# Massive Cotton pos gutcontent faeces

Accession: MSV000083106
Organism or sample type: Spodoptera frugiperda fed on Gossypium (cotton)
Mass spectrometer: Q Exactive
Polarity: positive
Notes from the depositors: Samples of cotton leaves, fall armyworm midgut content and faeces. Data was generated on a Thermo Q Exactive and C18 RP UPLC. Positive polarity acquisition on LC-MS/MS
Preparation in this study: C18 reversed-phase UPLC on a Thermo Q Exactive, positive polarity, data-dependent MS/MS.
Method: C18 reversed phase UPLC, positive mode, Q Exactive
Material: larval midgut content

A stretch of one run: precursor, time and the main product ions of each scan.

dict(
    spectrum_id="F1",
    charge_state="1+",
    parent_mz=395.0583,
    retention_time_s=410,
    ions={70.0656: 4, 91.0113: 4, 120.0810: 20, 163.0391: 26, 166.0864: 7, 185.0214: 10, 217.0073: 9, 233.0268: 100, 324.6655: 5, 395.0582: 43}
)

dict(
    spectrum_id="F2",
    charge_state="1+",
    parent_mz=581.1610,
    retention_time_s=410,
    ions={59.0611: 58, 70.0658: 9, 193.0609: 5, 291.0496: 11, 318.0617: 5, 329.0292: 23, 355.0566: 5, 387.0822: 100, 401.0972: 10, 419.1084: 10}
)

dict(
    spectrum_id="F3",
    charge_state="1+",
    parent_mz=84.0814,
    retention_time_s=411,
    ions={56.0502: 100, 84.0812: 82}
)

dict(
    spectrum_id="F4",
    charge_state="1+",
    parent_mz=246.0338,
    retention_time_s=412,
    ions={59.0611: 10, 98.9755: 13, 128.9511: 23, 133.0285: 28, 158.9963: 8, 176.9719: 100, 188.0710: 28, 194.9825: 25, 204.9669: 36, 214.0128: 24}
)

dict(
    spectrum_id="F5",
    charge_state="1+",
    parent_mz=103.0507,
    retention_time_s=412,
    ions={56.9655: 18, 60.0451: 29, 61.0403: 6, 70.0131: 4, 71.0297: 75, 80.0350: 100, 82.0144: 44, 83.0151: 6, 100.0248: 84, 101.0255: 6}
)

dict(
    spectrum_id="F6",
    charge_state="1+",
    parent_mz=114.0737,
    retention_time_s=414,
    ions={62.0245: 7, 71.0298: 11, 72.0814: 23, 72.9377: 14, 73.0474: 80, 75.0266: 3, 90.9482: 4, 91.0010: 6, 91.0579: 100}
)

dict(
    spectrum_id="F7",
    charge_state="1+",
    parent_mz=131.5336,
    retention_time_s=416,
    ions={78.9996: 16, 79.0185: 17, 88.0048: 100, 91.0580: 5, 97.0099: 13, 99.0038: 19, 111.0208: 4, 115.9644: 10, 122.0195: 49, 123.1576: 4}
)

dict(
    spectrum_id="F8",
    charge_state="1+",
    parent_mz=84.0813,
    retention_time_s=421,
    ions={56.0502: 90, 68.9314: 20, 81.0813: 24, 84.0812: 100}
)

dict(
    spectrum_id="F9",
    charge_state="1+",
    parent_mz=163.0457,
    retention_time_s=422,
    ions={57.0706: 7, 89.0603: 6, 117.0338: 14, 122.0193: 14, 131.0493: 9, 135.0443: 41, 139.9822: 8, 140.0300: 100, 145.0286: 36, 163.0459: 73}
)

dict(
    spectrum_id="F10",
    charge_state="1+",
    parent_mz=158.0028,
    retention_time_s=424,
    ions={70.0657: 3, 78.9976: 11, 97.0080: 19, 106.9924: 75, 112.0760: 8, 115.9642: 6, 116.9678: 4, 125.0027: 100, 148.0187: 3, 158.0032: 4}
)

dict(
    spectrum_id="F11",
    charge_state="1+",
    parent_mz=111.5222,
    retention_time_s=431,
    ions={56.9655: 6, 60.0451: 3, 78.9996: 16, 79.0184: 7, 79.9972: 11, 80.0349: 2, 88.0048: 100, 89.0025: 58, 97.0100: 14, 98.0077: 7}
)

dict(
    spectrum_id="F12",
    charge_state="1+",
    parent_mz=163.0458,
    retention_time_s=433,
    ions={57.0706: 5, 89.0602: 8, 117.0337: 6, 122.0195: 15, 132.0809: 4, 135.0442: 14, 139.9825: 7, 140.0299: 100, 145.0286: 13, 163.0458: 74}
)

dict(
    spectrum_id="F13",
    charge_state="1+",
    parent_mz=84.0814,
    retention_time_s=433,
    ions={56.0502: 67, 84.0814: 100}
)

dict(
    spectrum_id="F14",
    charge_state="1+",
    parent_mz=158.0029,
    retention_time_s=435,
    ions={70.0657: 4, 78.9976: 12, 97.0081: 18, 106.9923: 79, 112.0761: 8, 115.9644: 6, 116.9677: 5, 116.9764: 4, 125.0028: 100, 158.0031: 4}
)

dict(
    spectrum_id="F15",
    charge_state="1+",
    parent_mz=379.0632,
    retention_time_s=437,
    ions={86.0971: 13, 87.9135: 4, 147.0440: 37, 169.0258: 20, 233.0269: 100, 379.0634: 55}
)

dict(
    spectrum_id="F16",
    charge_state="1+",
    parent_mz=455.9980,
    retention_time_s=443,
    ions={91.0546: 7, 147.0442: 100, 161.9610: 6, 174.9686: 9, 185.9613: 9, 211.9769: 6, 223.9771: 12, 275.9937: 7, 287.9924: 16, 299.9930: 6}
)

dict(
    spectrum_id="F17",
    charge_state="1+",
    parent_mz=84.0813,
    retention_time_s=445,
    ions={55.0618: 20, 56.0501: 65, 78.0112: 23, 84.0813: 100}
)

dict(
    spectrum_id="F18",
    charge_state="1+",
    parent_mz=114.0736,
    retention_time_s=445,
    ions={62.0245: 4, 71.0297: 10, 72.9377: 5, 73.0474: 76, 75.0266: 3, 90.9483: 2, 91.0014: 5, 91.0579: 100, 114.0738: 6}
)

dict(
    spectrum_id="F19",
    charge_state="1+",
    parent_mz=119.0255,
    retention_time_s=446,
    ions={60.0451: 36, 65.0393: 5, 91.0548: 100, 113.9640: 34}
)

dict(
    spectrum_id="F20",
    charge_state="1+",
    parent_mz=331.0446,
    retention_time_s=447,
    ions={98.9759: 27, 158.9966: 55, 177.0071: 15, 220.9967: 20, 222.8871: 10, 230.9816: 10, 248.9917: 51, 267.0022: 100, 285.0125: 37, 290.0188: 18}
)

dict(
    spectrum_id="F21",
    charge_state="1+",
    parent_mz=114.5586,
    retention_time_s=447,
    ions={62.0245: 9, 69.0705: 4, 71.0298: 33, 73.0475: 77, 74.0469: 7, 74.0508: 6, 91.0010: 4, 91.0579: 100, 92.0574: 9, 92.0612: 8}
)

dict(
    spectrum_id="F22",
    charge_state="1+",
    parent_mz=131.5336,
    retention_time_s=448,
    ions={73.0474: 4, 78.9995: 12, 79.0185: 9, 88.0048: 100, 93.0371: 4, 97.0103: 12, 99.0037: 9, 104.0090: 3, 115.9644: 9, 122.0196: 30}
)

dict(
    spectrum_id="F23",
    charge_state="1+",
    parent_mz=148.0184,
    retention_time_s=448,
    ions={50.9176: 3, 73.9784: 3, 90.0501: 3, 91.0547: 5, 92.0581: 16, 119.0494: 12, 120.0528: 100, 130.0082: 5, 136.8401: 3, 148.0187: 6}
)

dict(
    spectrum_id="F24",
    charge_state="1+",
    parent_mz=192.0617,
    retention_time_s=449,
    ions={82.0144: 8, 96.9957: 3, 100.0249: 6, 105.9545: 3, 110.0090: 34, 123.9647: 6, 128.0195: 100, 146.0299: 12, 151.0352: 6, 169.0342: 3}
)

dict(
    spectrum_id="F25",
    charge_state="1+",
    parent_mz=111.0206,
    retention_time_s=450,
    ions={56.9655: 6, 60.0451: 4, 78.9996: 15, 79.0185: 7, 88.0048: 100, 97.0100: 15}
)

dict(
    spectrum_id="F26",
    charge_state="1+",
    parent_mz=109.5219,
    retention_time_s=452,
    ions={68.9942: 2, 77.0017: 3, 77.9994: 77, 86.0069: 2, 87.0046: 100, 96.0099: 2}
)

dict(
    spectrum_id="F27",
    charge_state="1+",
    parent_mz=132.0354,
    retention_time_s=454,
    ions={79.0187: 12, 80.9933: 11, 88.0048: 100, 89.0025: 62, 91.0579: 10, 97.0099: 15, 98.0080: 9, 99.0036: 32, 115.9645: 8, 122.0196: 71}
)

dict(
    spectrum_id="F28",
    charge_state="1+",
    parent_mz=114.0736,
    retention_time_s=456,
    ions={62.0244: 6, 71.0298: 9, 72.9378: 5, 73.0475: 74, 81.9964: 2, 90.9482: 2, 91.0012: 5, 91.0580: 100, 114.0737: 6}
)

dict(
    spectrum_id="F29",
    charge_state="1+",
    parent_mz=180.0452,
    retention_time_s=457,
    ions={56.9655: 95, 97.9918: 82, 105.0339: 100, 113.9640: 9, 116.0022: 29, 121.0652: 4, 128.9508: 9, 129.9547: 3, 134.0127: 7, 156.9750: 3}
)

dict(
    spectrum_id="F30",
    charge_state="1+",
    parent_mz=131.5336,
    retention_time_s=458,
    ions={78.9995: 10, 79.0183: 9, 80.9931: 3, 86.0971: 3, 88.0048: 100, 91.0576: 4, 97.0102: 16, 99.0038: 11, 115.9643: 7, 122.0195: 27}
)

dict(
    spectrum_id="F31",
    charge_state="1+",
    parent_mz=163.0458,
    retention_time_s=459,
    ions={57.0706: 6, 89.0602: 6, 105.0340: 4, 122.0194: 14, 135.0442: 6, 138.0341: 4, 139.9823: 7, 140.0299: 100, 145.0287: 5, 163.0459: 70}
)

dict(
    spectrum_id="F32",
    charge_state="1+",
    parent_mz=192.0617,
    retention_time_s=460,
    ions={68.9829: 3, 82.0144: 5, 86.9933: 5, 100.0249: 7, 110.0091: 29, 123.9646: 6, 128.0195: 100, 146.0302: 12, 151.0352: 8, 169.0349: 4}
)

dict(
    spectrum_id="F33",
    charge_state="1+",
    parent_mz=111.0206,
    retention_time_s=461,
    ions={56.9656: 4, 60.0450: 4, 78.9996: 15, 79.0185: 6, 88.0048: 100, 97.0100: 14}
)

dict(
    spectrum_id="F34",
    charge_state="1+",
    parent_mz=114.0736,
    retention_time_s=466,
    ions={62.0245: 6, 71.0298: 9, 72.9378: 5, 73.0475: 85, 75.0267: 2, 91.0011: 3, 91.0579: 100, 114.0737: 6}
)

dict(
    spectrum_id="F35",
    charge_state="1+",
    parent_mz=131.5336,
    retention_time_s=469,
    ions={78.9995: 18, 79.0186: 12, 88.0048: 100, 91.0579: 3, 97.0101: 20, 99.0038: 11, 104.0091: 5, 111.0206: 5, 115.9642: 13, 122.0195: 26}
)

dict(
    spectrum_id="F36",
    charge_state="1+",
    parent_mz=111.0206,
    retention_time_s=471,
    ions={56.9655: 6, 60.0451: 4, 78.9996: 16, 79.0184: 7, 87.0046: 2, 88.0048: 100, 97.0101: 14}
)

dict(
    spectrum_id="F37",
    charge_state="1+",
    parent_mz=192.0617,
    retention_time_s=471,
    ions={68.9829: 3, 82.0143: 4, 86.9932: 3, 100.0247: 7, 110.0091: 27, 123.9647: 5, 128.0195: 100, 146.0299: 11, 151.0355: 7, 169.0346: 4}
)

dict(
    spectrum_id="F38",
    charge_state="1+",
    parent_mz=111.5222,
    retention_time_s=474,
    ions={56.9655: 6, 60.0451: 4, 70.0133: 3, 78.9995: 19, 79.0185: 12, 79.9973: 10, 88.0048: 100, 89.0025: 70, 97.0100: 9, 98.0079: 11}
)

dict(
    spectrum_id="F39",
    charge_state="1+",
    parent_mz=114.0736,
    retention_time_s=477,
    ions={62.0245: 4, 71.0298: 12, 72.9378: 4, 73.0475: 100, 75.0266: 2, 91.0011: 4, 91.0579: 92, 114.0737: 6}
)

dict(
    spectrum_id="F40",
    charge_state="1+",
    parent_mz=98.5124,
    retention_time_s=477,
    ions={51.0713: 51, 56.0501: 56, 56.9655: 100, 72.0449: 72, 77.9990: 58, 79.0546: 57}
)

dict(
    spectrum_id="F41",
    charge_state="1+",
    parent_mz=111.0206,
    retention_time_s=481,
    ions={56.9655: 5, 60.0451: 3, 78.9996: 17, 79.0185: 6, 88.0048: 100, 97.0100: 12}
)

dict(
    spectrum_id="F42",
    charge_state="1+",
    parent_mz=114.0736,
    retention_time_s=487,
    ions={62.0245: 4, 71.0297: 11, 72.9377: 5, 73.0474: 92, 81.9962: 3, 91.0010: 4, 91.0579: 100, 93.0371: 2, 114.0737: 8}
)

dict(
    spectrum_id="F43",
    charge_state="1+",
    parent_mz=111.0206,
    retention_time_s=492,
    ions={56.9655: 4, 60.0450: 4, 78.9995: 19, 79.0184: 6, 88.0048: 100, 97.0101: 12}
)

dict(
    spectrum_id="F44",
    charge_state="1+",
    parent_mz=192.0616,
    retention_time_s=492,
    ions={68.9828: 3, 82.0144: 9, 96.9954: 3, 100.0249: 8, 110.0091: 32, 123.9645: 5, 128.0195: 100, 146.0302: 12, 151.0354: 8, 169.0347: 4}
)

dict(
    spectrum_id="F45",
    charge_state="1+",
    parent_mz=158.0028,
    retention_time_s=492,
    ions={74.9382: 4, 78.9976: 12, 97.0081: 19, 106.9923: 66, 112.0759: 6, 115.9643: 8, 116.9621: 4, 116.9677: 7, 125.0028: 100, 158.0031: 6}
)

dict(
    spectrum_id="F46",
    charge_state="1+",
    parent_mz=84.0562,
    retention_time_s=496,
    ions={56.0501: 24, 84.0562: 100}
)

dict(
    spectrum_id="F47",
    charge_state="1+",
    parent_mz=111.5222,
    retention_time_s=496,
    ions={56.9655: 6, 60.0451: 4, 78.9996: 18, 79.0185: 5, 79.9972: 10, 80.0349: 3, 88.0048: 100, 89.0026: 57, 97.0098: 8, 98.0078: 9}
)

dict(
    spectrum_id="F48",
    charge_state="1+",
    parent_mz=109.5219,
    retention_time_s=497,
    ions={77.9994: 72, 86.0071: 4, 87.0047: 100}
)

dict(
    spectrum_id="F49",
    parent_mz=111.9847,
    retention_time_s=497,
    ions={70.0657: 2, 79.9973: 12, 80.0350: 3, 88.0048: 6, 89.0025: 100, 89.0401: 2, 98.0077: 16}
)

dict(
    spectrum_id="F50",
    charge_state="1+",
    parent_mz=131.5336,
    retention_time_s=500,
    ions={78.9996: 12, 79.0184: 12, 86.0968: 4, 88.0048: 100, 97.0102: 16, 99.0035: 6, 111.0206: 6, 115.9645: 12, 116.9721: 3, 122.0195: 22}
)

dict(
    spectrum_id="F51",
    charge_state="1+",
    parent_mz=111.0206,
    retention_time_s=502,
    ions={56.9655: 3, 60.0450: 3, 78.9995: 19, 79.0184: 5, 88.0048: 100, 97.0100: 12}
)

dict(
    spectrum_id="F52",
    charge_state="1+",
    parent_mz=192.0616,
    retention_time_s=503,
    ions={82.0143: 7, 86.9932: 3, 96.9955: 3, 100.0247: 7, 110.0091: 32, 123.9645: 6, 128.0195: 100, 146.0300: 13, 151.0354: 10, 169.0347: 4}
)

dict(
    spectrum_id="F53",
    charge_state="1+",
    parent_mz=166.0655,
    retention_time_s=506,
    ions={83.9510: 6, 84.0119: 39, 102.0224: 100, 120.0325: 18, 120.0811: 41, 138.0539: 6, 142.9670: 62, 147.0929: 6, 148.0184: 8, 148.0475: 34}
)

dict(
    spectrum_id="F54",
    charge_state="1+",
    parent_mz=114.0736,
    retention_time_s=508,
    ions={62.0244: 11, 71.0298: 31, 72.9377: 11, 73.0474: 89, 81.9962: 7, 90.9481: 4, 91.0012: 17, 91.0579: 100, 96.0812: 3, 114.0736: 7}
)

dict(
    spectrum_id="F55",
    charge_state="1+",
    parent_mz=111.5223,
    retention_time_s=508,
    ions={56.9654: 6, 60.0450: 2, 78.9996: 22, 79.0184: 5, 79.9973: 12, 88.0048: 100, 89.0025: 74, 97.0101: 10, 98.0076: 8}
)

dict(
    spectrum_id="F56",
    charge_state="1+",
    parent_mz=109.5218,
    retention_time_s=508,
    ions={65.9930: 3, 72.9378: 2, 77.9993: 76, 86.0068: 2, 87.0046: 100}
)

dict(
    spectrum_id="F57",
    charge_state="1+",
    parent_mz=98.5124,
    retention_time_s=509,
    ions={56.0501: 78, 56.9654: 85, 57.0454: 100, 57.0785: 75, 70.0658: 91}
)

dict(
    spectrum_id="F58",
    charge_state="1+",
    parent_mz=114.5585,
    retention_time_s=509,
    ions={62.0245: 34, 69.0704: 11, 71.0297: 93, 73.0474: 68, 74.0469: 9, 74.0507: 7, 91.0010: 11, 91.0579: 100, 92.0574: 10, 92.0611: 11}
)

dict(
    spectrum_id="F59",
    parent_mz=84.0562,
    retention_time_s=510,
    ions={56.0502: 26, 75.0193: 5, 78.8815: 5, 84.0562: 100}
)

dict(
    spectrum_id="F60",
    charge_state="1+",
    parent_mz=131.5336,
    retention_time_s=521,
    ions={78.9996: 12, 79.0184: 8, 88.0048: 100, 97.0101: 15, 99.0038: 6, 103.0548: 2, 111.0208: 6, 115.9643: 13, 116.9722: 3, 122.0195: 19}
)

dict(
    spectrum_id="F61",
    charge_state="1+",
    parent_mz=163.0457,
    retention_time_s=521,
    ions={57.0706: 9, 89.0604: 11, 121.9574: 7, 122.0196: 11, 131.0494: 5, 132.0812: 4, 138.0341: 5, 139.9822: 8, 140.0299: 100, 163.0458: 89}
)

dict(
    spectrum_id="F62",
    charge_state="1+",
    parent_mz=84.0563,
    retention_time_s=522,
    ions={50.9840: 4, 56.0501: 22, 78.9563: 4, 84.0562: 100}
)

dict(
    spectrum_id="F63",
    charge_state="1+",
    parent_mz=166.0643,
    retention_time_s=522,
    ions={79.0186: 3, 84.0120: 13, 102.0224: 34, 103.0545: 3, 120.0326: 8, 120.0811: 100, 125.0381: 4, 131.0492: 4, 142.9670: 22, 148.0190: 3}
)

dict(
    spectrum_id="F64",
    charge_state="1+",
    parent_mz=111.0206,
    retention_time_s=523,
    ions={56.9655: 4, 60.0451: 2, 70.0132: 2, 78.9996: 23, 79.0186: 5, 88.0048: 100, 97.0101: 13}
)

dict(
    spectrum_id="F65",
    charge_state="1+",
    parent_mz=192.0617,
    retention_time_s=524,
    ions={82.0143: 5, 86.9934: 3, 100.0247: 7, 110.0091: 29, 123.9647: 5, 128.0195: 100, 146.0300: 12, 151.0354: 9, 169.0347: 3}
)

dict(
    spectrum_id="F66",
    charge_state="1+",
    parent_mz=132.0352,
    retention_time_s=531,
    ions={78.9995: 12, 79.9973: 11, 88.0048: 100, 89.0025: 68, 97.0100: 10, 98.0076: 15, 99.0036: 14, 112.0181: 11, 115.9643: 10, 122.0194: 33}
)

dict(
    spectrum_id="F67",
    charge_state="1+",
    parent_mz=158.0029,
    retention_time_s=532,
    ions={70.0658: 4, 78.9976: 14, 97.0082: 19, 106.9924: 81, 112.0760: 4, 115.9644: 11, 116.9678: 8, 125.0028: 100, 130.0085: 4, 148.0187: 8}
)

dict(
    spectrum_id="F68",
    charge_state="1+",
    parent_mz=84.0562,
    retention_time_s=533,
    ions={52.0289: 4, 56.0501: 29, 84.0562: 100}
)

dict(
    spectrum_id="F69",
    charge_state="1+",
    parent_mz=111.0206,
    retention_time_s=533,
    ions={56.9654: 4, 78.9996: 23, 79.0184: 6, 88.0048: 100, 97.0100: 9}
)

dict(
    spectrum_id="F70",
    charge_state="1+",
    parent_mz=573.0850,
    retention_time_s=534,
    ions={59.9495: 3, 70.0657: 4, 227.0526: 7, 271.0422: 14, 324.0241: 13, 325.0319: 27, 487.0824: 4, 512.1119: 3, 529.0934: 14, 573.0853: 100}
)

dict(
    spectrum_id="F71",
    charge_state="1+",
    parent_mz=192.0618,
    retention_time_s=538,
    ions={82.0143: 7, 86.9931: 4, 100.0245: 7, 110.0090: 31, 123.9645: 4, 128.0194: 100, 146.0300: 13, 148.9768: 4, 151.0352: 10, 169.0348: 4}
)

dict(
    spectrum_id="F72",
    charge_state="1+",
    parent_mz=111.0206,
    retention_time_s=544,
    ions={56.9654: 4, 60.0449: 2, 78.9995: 22, 79.0184: 3, 88.0048: 100, 97.0100: 13}
)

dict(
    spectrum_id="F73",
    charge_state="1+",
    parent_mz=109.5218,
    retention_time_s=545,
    ions={72.9377: 2, 74.9981: 3, 77.0015: 2, 77.9994: 76, 86.0068: 3, 87.0046: 100, 96.0096: 2}
)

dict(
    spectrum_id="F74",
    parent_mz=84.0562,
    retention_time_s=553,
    ions={56.0502: 33, 81.9516: 5, 84.0562: 100}
)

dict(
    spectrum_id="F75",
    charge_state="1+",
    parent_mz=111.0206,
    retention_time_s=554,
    ions={56.9654: 4, 60.0451: 3, 78.9996: 22, 79.0185: 4, 88.0048: 100, 97.0100: 9}
)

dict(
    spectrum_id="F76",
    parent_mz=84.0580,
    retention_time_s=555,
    ions={56.0502: 37, 74.9573: 5, 84.0562: 100}
)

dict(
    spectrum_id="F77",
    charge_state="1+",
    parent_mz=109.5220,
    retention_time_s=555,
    ions={72.9378: 3, 74.9983: 2, 77.0017: 3, 77.9994: 72, 86.0069: 3, 87.0046: 100, 96.0097: 3}
)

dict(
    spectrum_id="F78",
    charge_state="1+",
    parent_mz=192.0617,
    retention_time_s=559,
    ions={82.0144: 7, 86.9932: 4, 100.0248: 7, 110.0091: 31, 123.9646: 6, 128.0195: 100, 146.0300: 12, 151.0352: 11, 168.9407: 4, 169.0348: 6}
)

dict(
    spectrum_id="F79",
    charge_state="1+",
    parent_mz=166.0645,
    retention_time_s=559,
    ions={52.8930: 6, 84.0120: 47, 102.0224: 100, 120.0327: 23, 120.0809: 17, 121.1064: 7, 122.9413: 7, 125.0383: 10, 142.9671: 71, 148.0188: 7}
)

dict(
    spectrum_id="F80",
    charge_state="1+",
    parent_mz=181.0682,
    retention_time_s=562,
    ions={56.9655: 10, 97.9919: 6, 98.9617: 12, 111.9688: 9, 116.9722: 100, 131.0857: 62, 139.9879: 53, 146.0633: 11, 164.0737: 16, 181.0683: 41}
)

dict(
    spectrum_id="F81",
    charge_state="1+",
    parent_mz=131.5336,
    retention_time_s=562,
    ions={56.9654: 2, 78.9995: 14, 79.0185: 11, 88.0048: 100, 97.0102: 13, 99.0037: 4, 111.0202: 6, 115.9644: 12, 116.9719: 7, 122.0195: 13}
)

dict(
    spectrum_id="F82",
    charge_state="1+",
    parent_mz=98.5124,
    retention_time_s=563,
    ions={51.0319: 58, 56.0501: 76, 56.9656: 79, 63.9391: 59, 70.0656: 79, 78.9581: 68, 81.0704: 100}
)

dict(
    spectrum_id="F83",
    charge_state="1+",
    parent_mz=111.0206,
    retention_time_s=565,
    ions={56.9655: 5, 60.0450: 3, 78.9996: 25, 79.0184: 7, 88.0048: 100, 97.0101: 12}
)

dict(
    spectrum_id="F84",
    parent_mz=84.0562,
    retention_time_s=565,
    ions={54.0132: 4, 56.0501: 28, 84.0562: 100}
)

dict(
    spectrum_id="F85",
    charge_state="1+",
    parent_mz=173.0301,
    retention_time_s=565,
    ions={99.0037: 7, 104.0091: 5, 122.0195: 35, 132.0038: 30, 148.9773: 3, 150.0143: 100, 173.0302: 7}
)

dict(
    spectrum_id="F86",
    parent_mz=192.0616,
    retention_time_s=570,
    ions={68.9828: 3, 82.0144: 7, 96.9957: 2, 100.0249: 6, 110.0090: 31, 123.9647: 6, 128.0195: 100, 146.0296: 10, 151.0354: 10, 169.0346: 3}
)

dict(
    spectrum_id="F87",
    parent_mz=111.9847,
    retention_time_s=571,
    ions={79.9973: 13, 80.0350: 3, 88.0048: 7, 89.0025: 100, 89.0402: 2, 98.0077: 14}
)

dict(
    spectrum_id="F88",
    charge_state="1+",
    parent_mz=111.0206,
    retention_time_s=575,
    ions={56.9655: 5, 60.0451: 2, 70.0132: 2, 78.9996: 27, 79.0185: 4, 88.0048: 100, 97.0100: 9}
)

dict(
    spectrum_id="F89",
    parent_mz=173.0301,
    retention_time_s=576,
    ions={80.9933: 2, 99.0037: 4, 104.0090: 7, 122.0195: 35, 130.9668: 3, 132.0038: 36, 145.0354: 2, 148.9770: 3, 150.0143: 100, 173.0303: 6}
)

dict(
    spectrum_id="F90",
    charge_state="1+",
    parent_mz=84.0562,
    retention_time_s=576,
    ions={50.9967: 3, 56.0502: 29, 84.0562: 100}
)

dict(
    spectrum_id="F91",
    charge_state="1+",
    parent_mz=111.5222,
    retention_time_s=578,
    ions={55.9121: 4, 56.9654: 3, 60.0451: 4, 78.9996: 30, 79.0186: 6, 79.9972: 12, 88.0048: 100, 89.0025: 69, 97.0099: 8, 98.0077: 8}
)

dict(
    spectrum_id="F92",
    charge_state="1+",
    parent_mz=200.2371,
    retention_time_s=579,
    ions={55.9351: 11, 88.9689: 11, 114.9718: 19, 117.9350: 13, 128.9509: 100, 135.9454: 30, 146.9613: 15, 158.9614: 42, 176.9721: 8, 200.2373: 14}
)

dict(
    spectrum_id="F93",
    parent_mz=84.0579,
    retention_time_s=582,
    ions={56.0501: 31, 59.0136: 4, 84.0562: 100}
)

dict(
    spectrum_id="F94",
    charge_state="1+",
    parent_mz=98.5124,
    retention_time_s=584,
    ions={56.0501: 79, 57.0454: 100, 70.0657: 66, 81.0705: 72, 86.8645: 48, 96.0399: 55}
)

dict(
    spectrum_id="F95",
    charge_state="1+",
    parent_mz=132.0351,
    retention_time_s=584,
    ions={78.9995: 11, 79.9972: 13, 88.0048: 100, 89.0025: 62, 97.0101: 15, 98.0076: 9, 99.0035: 9, 100.0141: 8, 115.9645: 14, 122.0196: 22}
)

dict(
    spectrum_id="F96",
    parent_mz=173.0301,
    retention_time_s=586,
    ions={80.9932: 2, 99.0038: 4, 104.0090: 6, 109.1015: 4, 122.0195: 34, 128.9509: 2, 132.0037: 32, 148.9775: 3, 150.0143: 100, 173.0302: 8}
)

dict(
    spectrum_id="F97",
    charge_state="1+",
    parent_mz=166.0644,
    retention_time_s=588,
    ions={78.0468: 5, 78.9229: 4, 84.0120: 44, 102.0223: 100, 115.9640: 6, 120.0327: 19, 120.0809: 12, 125.0381: 12, 138.9569: 6, 142.9669: 56}
)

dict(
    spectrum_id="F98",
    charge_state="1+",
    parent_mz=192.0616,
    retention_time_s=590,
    ions={68.9827: 5, 82.0144: 5, 86.9932: 4, 96.9954: 4, 100.0248: 9, 110.0090: 34, 123.9644: 6, 128.0195: 100, 146.0298: 11, 151.0354: 10}
)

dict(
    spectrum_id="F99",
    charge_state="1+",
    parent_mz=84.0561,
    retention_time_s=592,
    ions={56.0501: 38, 59.0396: 5, 84.0562: 100}
)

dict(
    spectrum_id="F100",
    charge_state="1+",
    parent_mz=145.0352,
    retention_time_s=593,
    ions={62.9296: 4, 93.0373: 2, 103.9559: 6, 104.0092: 8, 121.9664: 40, 122.0195: 100, 140.0296: 3, 145.0352: 8}
)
